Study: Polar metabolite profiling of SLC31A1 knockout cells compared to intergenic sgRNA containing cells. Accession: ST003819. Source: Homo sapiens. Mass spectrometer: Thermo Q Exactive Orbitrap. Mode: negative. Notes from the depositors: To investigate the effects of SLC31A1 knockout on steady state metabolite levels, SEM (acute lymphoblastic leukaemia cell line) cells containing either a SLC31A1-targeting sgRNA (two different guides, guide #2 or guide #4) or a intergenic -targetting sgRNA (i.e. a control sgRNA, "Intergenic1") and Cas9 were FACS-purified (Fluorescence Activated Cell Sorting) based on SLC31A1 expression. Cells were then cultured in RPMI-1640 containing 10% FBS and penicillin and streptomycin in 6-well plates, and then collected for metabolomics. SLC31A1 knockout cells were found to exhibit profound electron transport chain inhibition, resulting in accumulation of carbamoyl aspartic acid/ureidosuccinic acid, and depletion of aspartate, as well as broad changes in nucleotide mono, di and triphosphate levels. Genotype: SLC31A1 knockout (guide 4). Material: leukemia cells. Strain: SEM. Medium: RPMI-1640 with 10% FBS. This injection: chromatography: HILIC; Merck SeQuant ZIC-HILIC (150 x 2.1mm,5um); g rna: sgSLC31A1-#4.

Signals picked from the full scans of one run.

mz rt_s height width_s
147.030 213 8.3e5 17
170.009 213 3.9e5 11
462.899 214 6.5e5 44
327.029 214 6.1e5 26
185.045 214 5.5e5 26
212.056 214 4.0e5 21
400.949 214 3.0e5 19
101.024 214 2.4e5 48
93.046 214 2.2e5 8
87.045 214 1.9e5 16
89.027 214 1.8e5 33
152.984 215 4.1e5 10
224.986 215 3.9e5 16
370.930 215 2.5e5 25
195.077 215 1.8e5 8
121.041 216 2.1e6 23
209.009 216 1.1e6 14
169.008 216 7.4e5 44
221.022 216 4.1e5 86
96.977 216 2.4e5 13
220.147 216 2.0e5 23
111.056 217 8.5e5 13
133.041 217 4.8e5 22
380.055 217 2.9e5 23
187.025 217 2.9e5 9
94.996 217 2.5e5 11
139.981 217 2.0e5 9
180.030 217 1.9e5 45
136.004 219 2.3e6 9
886.859 219 1.4e6 25
112.987 219 1.0e6 7
165.031 219 5.4e5 24
247.046 219 2.1e5 30
135.056 220 1.8e6 29
151.005 220 7.1e5 33
180.999 220 4.7e5 19
81.046 220 3.4e5 14
122.044 220 2.5e5 10
153.959 220 2.1e5 17
404.930 220 1.9e5 10
214.036 220 1.8e5 13
216.933 221 6.5e5 38
431.932 221 5.8e5 19
210.041 221 5.0e5 15
153.988 221 4.1e5 11
169.062 221 2.7e5 18
876.869 222 1.4e6 21
426.984 222 6.8e5 21
887.862 222 6.4e5 26
139.994 222 3.6e5 17
151.963 223 1.7e6 46
426.696 223 8.0e5 14
95.014 223 7.4e5 39
136.040 223 5.4e5 13
878.866 223 4.8e5 17
109.041 223 4.8e5 11
299.041 223 4.5e5 22
195.030 223 4.1e5 17
155.988 223 3.2e5 15
105.022 223 2.9e5 31
137.982 223 2.8e5 19
196.007 224 2.6e5 75
152.985 225 7.0e5 17
341.956 225 6.1e5 16
414.920 225 5.4e5 34
143.958 225 3.9e5 18
179.001 227 1.1e6 21
199.960 227 5.3e5 21
129.019 227 4.9e5 15
230.962 227 4.1e5 11
97.041 227 3.6e5 7
215.056 227 2.6e5 22
128.964 228 1.9e6 22
144.959 228 1.3e6 32
184.062 228 1.3e6 14
166.051 228 1.1e6 14
137.036 228 8.8e5 21
153.988 228 7.0e5 7
229.035 228 5.7e5 15
426.881 228 4.5e5 8
184.954 228 4.0e5 5
138.990 228 3.2e5 13
255.045 228 2.8e5 9
426.976 229 1.4e6 24
106.736 229 1.0e6 31
260.923 229 6.1e5 45
125.978 229 3.8e5 14
140.971 229 3.3e5 22
150.998 229 3.3e5 18
230.947 230 1.8e6 31
427.178 230 9.6e5 29
97.983 230 5.4e5 34
149.044 230 3.6e5 32
404.930 230 3.1e5 7
239.020 231 5.2e5 16
136.990 231 4.2e5 22
338.969 231 4.2e5 10
94.990 231 4.1e5 15
187.965 231 3.6e5 14
194.007 231 3.0e5 94
